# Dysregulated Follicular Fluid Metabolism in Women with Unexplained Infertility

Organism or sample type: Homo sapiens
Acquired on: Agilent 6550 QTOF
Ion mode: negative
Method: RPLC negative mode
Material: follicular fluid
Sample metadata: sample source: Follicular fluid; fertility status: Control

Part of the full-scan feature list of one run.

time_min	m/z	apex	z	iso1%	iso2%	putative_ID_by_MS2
9.81	391.2242	7.9e3	-	-	-
9.86	421.3305	3.4e4	1	30	-
9.86	599.3183	1.2e4	1	28	-
9.86	443.3151	9.5e3	1	32	-
9.93	467.3726	1.5e5	1	28	-
9.93	197.8068	6.3e4	-	-	-
9.93	195.8098	5.2e4	-	-	-
9.93	357.2780	4.0e4	1	23	-
9.93	199.8036	2.7e4	-	-	-
9.93	423.3455	1.9e4	1	24	-
9.93	544.3483	1.8e4	-	-	-
9.93	393.2568	1.7e4	1	28	36
9.93	968.6926	8.1e3	1	57	-
9.93	427.3202	6.2e3	-	-	-
9.93	411.3460	5.9e3	-	-	-
9.93	201.8005	5.8e3	-	-	-
9.93	503.3465	5.8e3	-	-	-
9.93	399.3244	4.4e3	-	-	-
9.93	555.4218	4.3e3	-	-	-
10.00	671.2672	3.7e5	1	33	33
10.00	445.3316	3.2e5	1	26	-
10.00	537.4151	2.3e5	1	31	-
10.00	491.3724	9.5e4	1	31	-
10.00	653.3001	6.8e4	1	30	7
10.00	441.3913	3.2e4	1	24	-
10.00	511.3955	3.1e4	1	30	-
10.00	160.8408	2.7e4	-	-	-
10.00	513.4119	1.2e4	1	31	-
10.00	681.2944	1.1e4	1	38	-
10.00	479.3692	1.0e4	-	-	-
10.00	572.3503	9.5e3	-	-	-
10.00	483.3132	8.3e3	1	30	-
10.00	546.3493	6.3e3	-	-	-
10.00	522.3563	5.4e3	-	-	-
10.00	434.3353	4.5e3	-	-	-
10.05	539.4306	3.4e5	1	31	6	C32H59O6-
10.05	517.3888	1.9e5	1	30	-
10.05	447.3467	1.8e5	1	25	-
10.05	535.3978	4.0e4	1	34	-	C32H55O6-
10.05	425.3615	3.3e4	1	27	14
